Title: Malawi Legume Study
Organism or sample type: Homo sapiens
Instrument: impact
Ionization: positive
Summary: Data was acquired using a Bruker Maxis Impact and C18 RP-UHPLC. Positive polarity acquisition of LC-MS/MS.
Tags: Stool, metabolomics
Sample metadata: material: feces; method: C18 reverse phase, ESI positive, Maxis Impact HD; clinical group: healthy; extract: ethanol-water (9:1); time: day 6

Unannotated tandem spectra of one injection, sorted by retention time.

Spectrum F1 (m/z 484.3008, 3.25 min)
	484.3042   100
	438.2906   23
	229.1560   12
	297.1909   11
	472.5699   11
	280.1002   10
	482.2468   10
	216.1481   10
	182.0831   10
	236.1297   9
	289.1257   9
	157.1182   9
	206.1197   9
	261.0921   9

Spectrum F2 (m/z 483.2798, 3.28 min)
	438.2986   100
	466.3047   72
	174.0923   70
	133.0883   68
	458.2628   51
	182.1300   49
	86.0952   43
	303.1717   43
	90.0627   40
	389.8667   35
	254.1560   34
	458.6910   34
	480.3033   34
	459.0902   33

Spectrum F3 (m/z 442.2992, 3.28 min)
	442.2958   100
	180.1023   42
	303.1740   37
	304.1724   14
	440.2770   9
	242.1449   6
	250.9376   5
	423.1022   5
	110.0710   5
	134.0852   5
	298.9142   5
	439.5306   5
	321.2052   5
	181.1034   5

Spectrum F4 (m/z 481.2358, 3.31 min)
	316.1822   100
	420.2876   87
	180.0989   86
	245.1868   80
	438.2955   77
	120.0820   75
	432.1255   73
	253.0659   71
	448.2907   66
	400.1328   64
	455.2015   64
	479.3820   62
	478.2773   61
	215.1344   59

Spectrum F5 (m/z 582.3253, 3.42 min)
	582.3306   100
	580.2992   8
	89.0610   8
	579.3085   8
	205.1165   7
	382.9721   7
	279.0426   7
	143.1202   6
	183.0747   6
	298.1698   6
	371.0179   6
	580.3596   6
	515.4792   6
	191.9219   6

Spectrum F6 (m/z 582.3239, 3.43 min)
	582.3257   100
	579.3211   27
	133.0848   11
	360.7185   11
	580.3604   10
	579.8664   9
	165.0993   9
	166.0990   8
	571.3364   8
	571.8363   7
	218.1437   7
	81.0704   6
	188.0883   6
	470.4737   6

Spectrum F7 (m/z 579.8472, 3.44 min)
	359.3701   100
	540.2440   73
	558.2507   73
	523.1444   67
	144.0778   65
	325.1160   65
	117.0588   63
	158.9283   63
	191.0722   63
	510.1768   63
	575.5882   62
	190.0879   60
	257.2024   60
	460.1084   60

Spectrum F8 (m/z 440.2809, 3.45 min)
	440.2794   100
	438.2969   5
	85.0290   4
	180.0966   3
	426.6976   3
	380.2233   3
	417.1381   2
	298.1841   2
	155.0988   2
	277.0402   2
	388.2508   2
	425.8997   2
	211.1145   2
	250.9362   2

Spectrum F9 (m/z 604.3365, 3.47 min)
	604.3372   100
	254.1372   11
	593.8507   8
	377.1401   7
	401.7735   7
	443.1282   6
	602.3967   6
	538.9471   6
	602.6357   6
	602.3110   6
	116.0678   6
	602.3647   6
	173.1757   5
	286.8612   5

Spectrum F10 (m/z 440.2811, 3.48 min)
	440.2789   100
	387.2527   5
	265.1638   5
	423.2754   5
	289.1797   4
	177.0552   3
	180.0866   3
	410.8076   3
	301.1270   3
	349.0688   3
	138.0974   3
	114.0031   3
	166.0877   3
	381.3427   3

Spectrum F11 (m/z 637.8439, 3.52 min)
	229.1548   100
	583.3187   33
	545.3088   19
	185.1675   17
	358.1992   16
	120.0814   15
	230.1554   15
	355.1624   11
	629.3425   10
	501.2122   9
	502.2316   9
	602.0197   9
	553.6133   8
	229.1198   8

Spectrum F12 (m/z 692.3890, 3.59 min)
	692.3885   100
	689.9205   20
	573.2590   15
	527.9211   14
	690.3072   11
	655.2967   10
	567.8198   9
	365.1389   9
	125.0834   8
	251.0865   8
	361.0988   8
	620.1349   8
	410.0757   8
	487.2816   8

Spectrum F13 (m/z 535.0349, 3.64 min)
	535.0361   100
	348.9806   76
	302.9911   63
	509.2361   43
	481.2497   41
	188.0760   35
	429.2388   32
	482.2549   27
	303.9957   25
	319.9886   24
	533.0479   22
	510.2491   21
	203.9678   19
	180.1034   18

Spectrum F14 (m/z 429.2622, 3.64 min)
	429.2615   100
	214.1554   15
	121.1003   15
	124.0757   13
	215.1493   13
	235.0608   12
	240.1882   12
	153.0923   12
	187.1389   12
	200.1584   11
	377.0284   11
	150.0668   10
	258.1309   10
	309.1367   10

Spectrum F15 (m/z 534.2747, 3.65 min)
	511.2581   100
	483.2613   78
	411.2188   58
	429.2303   55
	302.9906   36
	448.2488   34
	393.2109   31
	430.2391   30
	512.2550   29
	447.2505   27
	529.2665   26
	348.9816   17
	481.2503   17
	466.2558   15

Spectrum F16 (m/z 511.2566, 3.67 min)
	166.0883   100
	133.0848   74
	499.2634   67
	353.2544   59
	197.1256   55
	300.9316   53
	303.1556   51
	482.0970   51
	303.1791   50
	508.1961   46
	178.1120   45
	111.0756   43
	319.2348   43
	139.0455   42

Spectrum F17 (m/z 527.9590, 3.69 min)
	527.9609   100
	525.9554   68
	526.2872   34
	144.0763   24
	166.0899   21
	177.1093   19
	89.0581   19
	235.7916   18
	210.1203   17
	361.8721   17
	187.1075   16
	506.2881   14
	525.3488   14
	407.1074   12

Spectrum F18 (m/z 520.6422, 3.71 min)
	133.0869   100
	177.1130   63
	124.0822   41
	89.0613   34
	221.1391   26
	168.1083   20
	482.2546   19
	146.0922   18
	232.1274   18
	243.1656   17
	155.0997   16
	115.0819   15
	90.0608   14
	300.1623   13

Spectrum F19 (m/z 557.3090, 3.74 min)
	557.3097   100
	555.6395   40
	89.0574   21
	555.3754   20
	555.2997   18
	137.0665   16
	549.9653   16
	435.2415   15
	477.5304   13
	228.9932   13
	412.1991   12
	177.1140   12
	263.2378   12
	232.1253   11

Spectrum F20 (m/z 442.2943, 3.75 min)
	442.2939   100
	144.0889   4
	269.1880   4
	440.2571   4
	426.3017   3
	400.2899   3
	342.6604   3
	398.9242   3
	251.1861   2
	198.1206   2
	318.1387   2
	146.0961   2
	303.0944   2
	323.1941   2

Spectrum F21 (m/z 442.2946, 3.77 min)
	442.2954   100
	166.0884   3
	366.4136   2
	182.0621   2
	298.2219   2
	380.1016   2
	259.1540   2
	353.2577   2
	185.1315   2
	345.1206   2
	427.2101   2
	130.0759   2
	253.1447   2
	406.2978   2

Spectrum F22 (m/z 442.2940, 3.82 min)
	442.2946   100
	89.0575   9
	133.0854   6
	343.1859   5
	124.0899   4
	186.1119   4
	232.0035   4
	293.9893   4
	196.1301   4
	393.2083   4
	387.2041   3
	399.0748   3
	433.2592   3
	395.1075   3

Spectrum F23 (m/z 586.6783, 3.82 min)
	343.1649   100
	133.0858   24
	166.0903   16
	177.1130   13
	344.1697   10
	211.1223   8
	421.1733   8
	210.1212   8
	180.1010   7
	89.0584   7
	283.1422   6
	221.1401   6
	485.9527   5
	405.1605   5

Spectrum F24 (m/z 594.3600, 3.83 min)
	343.1658   100
	591.3173   60
	592.3173   30
	344.1653   22
	177.1107   13
	133.0845   12
	89.0582   11
	345.1717   7
	211.1226   6
	164.0686   6
	466.2294   5
	343.0749   4
	210.1208   4

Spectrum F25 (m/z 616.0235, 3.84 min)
	245.9362   100
	539.9998   78
	247.9347   70
	331.9525   69
	243.9373   64
	246.9217   57
	614.3338   56
	413.9784   54
	267.9373   54
	177.1099   52
	290.9270   46
	133.0839   46
	268.9187   43
	269.9421   42

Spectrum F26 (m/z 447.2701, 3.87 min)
	447.2755   100
	146.0606   8
	445.2808   8
	403.3188   8
	395.3226   8
	419.0754   8
	388.2314   7
	402.1785   7
	198.0611   6
	135.0793   6
	391.1557   6
	425.1138   6
	302.1750   6
	221.1006   6

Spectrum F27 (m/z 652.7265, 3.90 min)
	133.0854   100
	89.0590   46
	177.1112   46
	80.0533   22
	102.0693   21
	221.1390   20
	265.1646   19
	243.1490   16
	124.0848   15
	337.1044   12
	199.1267   12
	311.1491   11
	611.3326   10
	188.1127   10

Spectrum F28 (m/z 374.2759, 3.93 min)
	355.2619   100
	356.2649   30
	213.1630   11
	374.2769   10
	133.1007   6
	145.1000   6
	159.1161   6
	337.2507   5
	171.1159   5
	119.0847   4
	245.1517   4
	173.1300   4

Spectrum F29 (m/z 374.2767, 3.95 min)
	355.2625   100
	356.2670   31
	213.1638   10
	374.2766   7
	159.1156   6
	337.2533   5
	145.0999   5
	247.1689   5
	133.1014   5
	357.2704   5
	199.1465   4

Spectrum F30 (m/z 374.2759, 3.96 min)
	355.2635   100
	356.2685   37
	374.2780   11
	213.1635   8
	261.1827   8
	159.1161   7
	107.0855   6
	319.2390   5
	207.1376   5
	357.2745   5
	247.1663   5
	337.2547   5
	245.1509   5
	214.1676   4

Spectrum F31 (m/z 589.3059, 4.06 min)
	343.1697   100
	589.3079   77
	465.2268   44
	464.2209   33
	344.1708   28
	133.0870   25
	466.2338   23
	347.1964   20
	346.1948   20
	177.1119   20
	587.2957   19
	348.2107   17
	333.1744   15
	407.2182   14

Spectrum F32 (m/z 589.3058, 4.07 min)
	589.3086   100
	343.1649   94
	465.2300   52
	464.2231   38
	346.1948   35
	348.2115   25
	466.2320   24
	392.2027   20
	421.2390   20
	587.2883   20
	344.1753   20
	333.1890   19
	467.2443   19
	406.2188   15

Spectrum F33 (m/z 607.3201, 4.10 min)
	166.0882   100
	607.3176   79
	291.1726   66
	180.1031   49
	148.0780   43
	303.1750   28
	292.1748   24
	287.1410   13
	357.1468   12
	304.1780   11
	177.1140   11
	305.1488   10
	167.0921   10
	306.1576   9

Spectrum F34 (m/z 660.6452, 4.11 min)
	89.0597   100
	177.1150   77
	133.0880   75
	146.0957   28
	102.0679   27
	124.0815   22
	117.0922   21
	166.0896   20
	144.0765   18
	243.1598   15
	188.1067   15
	309.1917   14
	210.1192   14
	265.1672   13

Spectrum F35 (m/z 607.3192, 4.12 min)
	166.0876   100
	291.1729   96
	607.3174   94
	148.0771   34
	303.1736   26
	180.1043   25
	292.1777   22
	167.0907   12
	305.1509   9
	273.1646   8
	482.2384   7
	287.1437   7
	293.1808   5
	589.3100   5

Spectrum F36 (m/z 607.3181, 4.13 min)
	166.0888   100
	607.3185   64
	291.1744   56
	148.0784   45
	180.1020   34
	303.1721   25
	357.1501   17
	167.0909   14
	273.1646   14
	305.1521   13
	341.1520   9
	571.2750   8
	253.1374   8
	301.1537   7

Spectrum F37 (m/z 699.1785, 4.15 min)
	133.0874   100
	89.0589   74
	177.1141   45
	221.1404   42
	124.0814   31
	199.1272   30
	102.0682   24
	87.0452   24
	155.1020   22
	146.0919   22
	243.1521   20
	166.0929   12
	190.1235   11
	159.1051   9

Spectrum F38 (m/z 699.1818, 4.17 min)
	133.0871   100
	177.1134   65
	89.0600   63
	124.0812   51
	221.1410   40
	102.0678   29
	243.1581   21
	199.1286   18
	87.0457   14
	80.0531   13
	166.0915   12
	168.1078   12
	265.1691   12
	155.1013   12

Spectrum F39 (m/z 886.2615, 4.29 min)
	133.0854   100
	89.0591   96
	177.1118   59
	886.2647   48
	221.1373   38
	265.1649   27
	87.0425   25
	102.0670   24
	80.0550   22
	124.0819   22
	199.1232   22
	243.1518   19
	117.0891   14
	146.0938   14

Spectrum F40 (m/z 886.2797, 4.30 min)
	133.0848   100
	89.0588   69
	177.1111   61
	221.1373   47
	243.1497   25
	87.0425   19
	124.0809   18
	117.0913   18
	265.1646   17
	884.7546   16
	155.0999   16
	309.1890   15
	199.1229   14
	146.0928   14

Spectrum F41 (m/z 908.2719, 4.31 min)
	133.0854   100
	89.0581   81
	177.1109   67
	908.2699   64
	221.1404   37
	243.1510   25
	87.0439   23
	124.0818   18
	309.1890   17
	102.0686   17
	117.0900   17
	131.0685   16
	276.1589   16
	905.7852   16

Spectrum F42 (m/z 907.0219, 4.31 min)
	133.0847   100
	89.0583   46
	177.1121   35
	124.0791   23
	102.0670   21
	221.1360   15
	87.0421   15
	907.0303   14
	243.1520   14
	265.1652   13
	175.0952   10
	117.0888   10
	146.0944   8
	155.0986   7

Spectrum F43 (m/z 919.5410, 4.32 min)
	133.0857   100
	177.1113   74
	89.0585   73
	221.1355   38
	243.1495   27
	199.1247   24
	918.0358   23
	102.0665   22
	124.0793   22
	265.1620   17
	309.1870   15
	166.0890   14
	190.1223   13
	155.0958   12

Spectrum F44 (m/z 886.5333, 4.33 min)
	133.0845   100
	89.0580   95
	177.1114   56
	221.1366   52
	124.0807   32
	265.1627   22
	175.0966   21
	87.0437   21
	146.0955   21
	178.1146   21
	90.0622   18
	199.1236   18
	886.5212   17
	309.1880   17

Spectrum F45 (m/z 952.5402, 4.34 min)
	133.0837   100
	89.0581   61
	952.5370   57
	177.1091   57
	87.0426   31
	265.1649   18
	243.1450   17
	80.0529   17
	102.0671   16
	124.0780   16
	146.0925   16
	155.0932   15
	221.1329   15
	357.2710   15

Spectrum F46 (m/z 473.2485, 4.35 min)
	357.2713   100
	89.0578   32
	133.0840   32
	358.2758   26
	124.0790   18
	102.0660   14
	177.1131   9
	471.2987   9
	146.0899   9
	80.0540   7
	149.1283   7
	359.2761   7
	375.2830   6
	87.0429   6

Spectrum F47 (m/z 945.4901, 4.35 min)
	357.2733   100
	358.2776   20
	133.0834   18
	89.0576   17
	177.1118   7
	942.2823   6
	221.1341   5
	941.5518   5
	146.0948   5
	473.3146   5
	261.1839   4
	219.1167   4
	124.0779   4

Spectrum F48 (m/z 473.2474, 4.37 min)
	357.2726   100
	358.2736   34
	375.2837   12
	161.1301   8
	275.2018   8
	124.0775   7
	201.1581   6
	175.1393   6
	147.1160   5
	135.1133   5
	195.1365   5
	376.2847   5
	146.0934   4

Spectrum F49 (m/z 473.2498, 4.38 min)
	357.2715   100
	358.2798   19
	375.2835   16
	195.1363   11
	149.1316   7
	181.1222   6
	215.1793   5
	124.0785   5
	221.1516   5
	147.1149   5
	376.2899   5
	207.1374   5

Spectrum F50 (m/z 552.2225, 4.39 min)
	529.2075   100
	133.0842   61
	89.0583   48
	413.2334   40
	124.0798   35
	530.2094   32
	102.0662   32
	177.1108   31
	511.1987   26
	80.0528   21
	395.2202   19
	493.1855   16
	146.0929   16
	431.2402   15

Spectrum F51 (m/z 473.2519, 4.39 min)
	357.2749   100
	358.2794   19
	375.2779   10
	147.1141   7
	175.1454   6
	133.0998   5
	221.1461   5
	275.1973   4
	247.1662   4
	359.2820   4

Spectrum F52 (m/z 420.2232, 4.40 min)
	295.1417   100
	296.1452   28
	166.0846   27
	130.0648   12
	235.1202   11
	291.1675   7
	401.3062   7
	303.1655   7
	236.1325   6
	277.1356   5
	280.1183   5
	180.0941   5
	281.1178   5
	164.0716   4

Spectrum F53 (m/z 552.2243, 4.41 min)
	529.2089   100
	413.2331   33
	133.0847   28
	530.2112   27
	89.0587   27
	511.1979   25
	177.1097   20
	493.1855   17
	431.2387   15
	395.2201   14
	124.0805   11
	414.2374   10
	102.0660   9
	531.2090   8

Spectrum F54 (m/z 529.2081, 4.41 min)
	89.0581   100
	133.0847   80
	102.0667   56
	80.0534   41
	124.0796   38
	221.1363   30
	177.1094   30
	155.0968   29
	146.0916   25
	87.0426   25
	168.1047   17
	134.0892   17
	265.1606   13
	357.2768   12

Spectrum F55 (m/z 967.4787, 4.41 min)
	397.2673   100
	398.2717   37
	495.2336   11
	967.4813   9
	357.2761   9
	415.2769   7
	379.2642   6
	529.2109   5
	869.5028   5
	399.2734   4
	87.0434   4

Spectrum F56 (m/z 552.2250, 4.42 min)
	529.2072   100
	413.2324   73
	431.2429   41
	511.2008   34
	133.0850   33
	89.0591   32
	493.1892   29
	395.2217   21
	530.2118   21
	177.1119   18
	102.0658   18
	414.2336   17
	512.2019   15
	124.0791   14

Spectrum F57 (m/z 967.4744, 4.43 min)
	397.2680   100
	398.2691   36
	967.4741   11
	869.5159   9
	357.2733   7
	415.2801   6
	495.2430   6

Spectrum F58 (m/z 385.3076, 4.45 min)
	385.3057   100
	131.0861   19
	227.1842   18
	367.2970   17
	349.2810   15
	119.0834   13
	163.1433   13
	368.2982   13
	107.0818   12
	201.1632   12
	162.1336   12
	81.0666   12
	111.0791   11
	289.2160   11

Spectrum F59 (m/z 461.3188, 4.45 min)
	461.3201   100
	409.2634   14
	429.2932   10
	459.3071   9
	133.0834   9
	147.1132   9
	253.1915   8
	110.0690   7
	77.0345   7
	248.9353   7
	353.2057   7
	459.3616   7
	139.0673   6
	235.0804   6

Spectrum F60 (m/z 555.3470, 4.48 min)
	355.2588   100
	373.2703   51
	529.2069   33
	530.2062   27
	395.2276   21
	374.2749   19
	413.2367   18
	89.0569   16
	553.2888   16
	356.2624   16
	493.1900   14
	511.2037   14
	133.0846   13
	431.2424   13

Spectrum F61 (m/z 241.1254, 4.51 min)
	241.1268   100
	232.1277   20
	214.1088   20
	223.1184   14
	233.1211   11
	170.0639   10
	224.1235   10
	135.1169   10
	208.0969   10
	217.0742   9
	165.0542   9
	173.0901   9
	196.0974   8
	221.0724   8

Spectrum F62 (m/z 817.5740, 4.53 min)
	355.2604   100
	373.2705   53
	356.2636   26
	817.5742   18
	374.2742   13
	799.5648   5
	245.1513   5
	357.2661   5
	337.2495   5
	213.1635   5
	391.2790   4

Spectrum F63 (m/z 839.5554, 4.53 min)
	431.2727   100
	432.2761   27
	839.5572   18
	355.2597   11
	449.2818   7
	356.2632   5
	373.2699   4
	632.4066   4

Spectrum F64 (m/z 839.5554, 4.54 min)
	431.2727   100
	432.2765   24
	839.5555   22
	355.2599   12
	449.2826   7
	356.2626   5
	632.4067   5
	433.2803   4

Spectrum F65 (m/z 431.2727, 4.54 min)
	431.2724   100
	355.2578   13
	356.2641   9
	411.2174   4
	412.2195   4
	429.2302   3
	394.2163   2
	357.2701   1
	393.2083   1
	377.2408   1
	245.1469   1
	413.2971   1
	227.1774   1
	187.1443   1

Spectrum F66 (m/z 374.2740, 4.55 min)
	355.2604   100
	356.2631   29
	374.2747   10
	245.1525   7
	239.1773   7
	213.1623   7
	199.1468   6
	159.1155   6
	254.2014   6
	337.2487   6
	145.0999   5
	227.1764   5
	273.1829   4
	357.2667   4

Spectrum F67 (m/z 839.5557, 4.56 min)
	431.2731   100
	432.2768   24
	839.5548   20
	355.2607   8
	449.2831   6
	356.2634   5
	433.2791   5

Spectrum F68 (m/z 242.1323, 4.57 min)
	233.1296   100
	242.1335   80
	224.1250   30
	145.1026   13
	190.0913   12
	121.0713   11
	234.9151   11
	223.1196   10
	178.0958   10
	163.8079   9
	187.1124   9
	157.0686   9
	83.0789   8
	136.0450   8

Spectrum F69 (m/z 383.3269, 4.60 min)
	365.3197   100
	383.3260   47
	366.3201   34
	227.1821   17
	159.1161   16
	255.2088   15
	381.3175   13
	151.1454   12
	149.1309   11
	199.1486   11
	370.0691   10
	239.1752   10
	244.1404   10
	368.0840   9

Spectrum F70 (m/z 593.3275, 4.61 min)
	180.0998   100
	303.1674   66
	343.1650   34
	573.2689   21
	555.2658   19
	124.0776   18
	593.3286   16
	304.1685   15
	591.3137   14
	181.1048   12
	468.2444   12
	344.1636   9
	301.1530   7
	164.0686   6

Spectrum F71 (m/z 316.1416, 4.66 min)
	180.1009   100
	303.1628   26
	124.0718   22
	240.0512   20
	222.0434   16
	304.1648   14
	181.1027   13
	258.0647   12
	178.0529   10
	196.0647   10
	259.0765   8
	149.0613   7
	96.0797   6
	121.0855   6

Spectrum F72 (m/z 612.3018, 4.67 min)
	313.1493   100
	325.1485   54
	202.0822   48
	180.1006   42
	303.1694   25
	314.1537   14
	490.2262   13
	347.1282   8
	365.1349   8
	190.0826   8
	146.0566   8
	304.1716   7
	593.3331   6
	468.2418   6

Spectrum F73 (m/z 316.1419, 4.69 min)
	180.1003   100
	124.0729   29
	303.1656   26
	240.0516   18
	258.0618   11
	304.1752   8
	224.0581   7
	181.1003   7
	120.0780   6
	166.0845   5
	178.0544   5
	196.0594   5
	316.1375   4
	259.0641   4

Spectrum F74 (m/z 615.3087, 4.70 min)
	615.3110   100
	313.1495   43
	325.1508   22
	202.0819   21
	511.2027   16
	180.1010   13
	303.1694   11
	413.2319   10
	314.1526   7
	326.1539   7
	512.1970   6
	493.1922   5
	529.2148   5
	395.2170   5

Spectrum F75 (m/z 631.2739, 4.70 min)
	631.2750   100
	365.1327   47
	347.1242   38
	89.0574   18
	383.1267   15
	102.0643   14
	508.2047   13
	506.1888   13
	222.0398   12
	348.1248   12
	400.1228   11
	401.1409   11
	329.1172   10
	359.1255   10

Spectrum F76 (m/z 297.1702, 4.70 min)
	166.0854   100
	154.0771   80
	180.1034   50
	125.0813   32
	126.0864   31
	291.1718   30
	172.0863   22
	131.0725   19
	197.1050   16
	283.1360   14
	163.0827   13
	271.1443   12
	285.1523   12
	267.9876   11

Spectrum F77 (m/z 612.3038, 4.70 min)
	313.1500   100
	202.0838   59
	511.2009   35
	325.1516   28
	413.2309   24
	490.2330   21
	431.2467   19
	395.2299   18
	154.9317   17
	314.1540   13
	180.1019   13
	190.9481   13
	303.1690   11
	213.9691   11

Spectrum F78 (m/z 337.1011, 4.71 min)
	337.1000   100
	180.0998   77
	316.1398   33
	303.1691   28
	240.0510   13
	181.1032   12
	222.0442   12
	304.1712   11
	121.0856   8
	166.0817   8
	291.1746   7
	124.0736   7
	120.0763   7
	259.1939   6

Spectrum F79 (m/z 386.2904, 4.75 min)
	95.0847   100
	183.1754   97
	367.2255   32
	81.0686   30
	147.1144   28
	229.1604   27
	301.9284   27
	306.8674   27
	145.0623   26
	123.1153   25
	191.0368   25
	261.1339   25
	353.1846   24
	183.9307   22

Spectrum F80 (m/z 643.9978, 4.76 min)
	644.0004   100
	133.0846   24
	604.0695   10
	460.9862   10
	102.0649   10
	583.8083   9
	117.0941   8
	199.1303   8
	401.0548   8
	317.9702   8
	358.2862   8
	427.0409   8
	445.4934   8
	86.0933   8

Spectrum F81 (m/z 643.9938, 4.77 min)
	544.3458   100
	177.1076   93
	144.0820   88
	602.0309   79
	250.1127   75
	199.1082   70
	439.2574   68
	164.0741   63
	592.8441   63
	282.0317   61
	551.2030   60
	87.0466   58
	620.0524   58
	623.8995   58

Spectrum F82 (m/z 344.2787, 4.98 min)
	344.2757   100
	85.0288   37
	285.2080   12
	325.2403   7
	156.1872   6
	84.0422   5
	130.0838   5
	288.9861   5
	341.9677   5
	312.1397   5
	95.0144   5
	161.0398   5
	321.0124   5
	323.3036   5

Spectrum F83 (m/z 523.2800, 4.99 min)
	464.2099   100
	466.2089   27
	465.2218   23
	85.0283   16
	341.3053   15
	411.2304   15
	492.3067   14
	184.0780   14
	362.1736   12
	241.2768   12
	111.0853   11
	464.4747   11
	468.0249   10
	136.9176   10

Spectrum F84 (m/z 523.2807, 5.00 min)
	464.2078   100
	523.2845   87
	465.2101   37
	380.1942   20
	466.2097   14
	362.1756   9
	155.0954   9
	417.2530   9
	169.0956   8
	180.0933   8
	195.1090   8
	422.3455   8
	458.4976   8
	265.8007   8

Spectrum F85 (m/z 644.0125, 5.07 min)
	644.0067   100
	357.1545   12
	503.1916   10
	436.9825   9
	133.0830   8
	173.1336   8
	237.1173   8
	501.2763   8
	591.1625   8
	521.2571   8
	589.3237   8
	89.0557   8
	325.9030   8
	561.1695   8

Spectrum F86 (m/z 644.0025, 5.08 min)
	644.0074   100
	89.0607   11
	602.0157   10
	177.0930   9
	460.5618   8
	136.0271   8
	440.7293   7
	641.2791   7
	208.1324   7
	111.0637   6
	183.1126   6
	442.2385   6
	641.0190   6
	186.1384   6

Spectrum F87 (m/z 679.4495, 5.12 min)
	679.4570   100
	175.1073   6
	501.3159   6
	604.9202   6
	267.0515   5
	538.2695   5
	493.3314   5
	509.1744   5
	258.9464   5
	308.8890   5
	676.3235   5
	517.1860   4
	257.0149   4
	446.5181   4

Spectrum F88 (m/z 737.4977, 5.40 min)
	737.4936   100
	282.2776   25
	301.2881   8
	412.8670   7
	177.1142   6
	699.6677   6
	437.7560   5
	320.0818   5
	523.0998   5
	489.9558   5
	428.1979   5
	322.2760   5
	220.0287   5
	594.6596   5

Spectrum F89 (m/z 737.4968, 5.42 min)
	737.5010   100
	300.2888   8
	177.1113   7
	282.2878   6
	690.0289   6
	184.0764   5
	246.8738   4
	691.1097   4
	353.1531   4
	732.4156   4
	666.2651   4
	223.7922   4
	221.1385   3
	546.7812   3

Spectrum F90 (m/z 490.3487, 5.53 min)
	490.3508   100
	419.1748   19
	85.0284   17
	436.4143   13
	442.1926   11
	145.1013   11
	437.1955   11
	285.0084   10
	148.0817   10
	211.1041   10
	176.1105   9
	481.8141   9
	273.0009   8
	199.1484   8

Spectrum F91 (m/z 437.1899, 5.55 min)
	299.2559   100
	437.1909   26
	268.2629   15
	381.2759   9
	266.2780   8
	173.0200   8
	419.3213   8
	265.1997   7
	319.9916   7
	140.0681   7
	228.9586   7
	423.3017   7
	124.0124   6
	175.1482   6
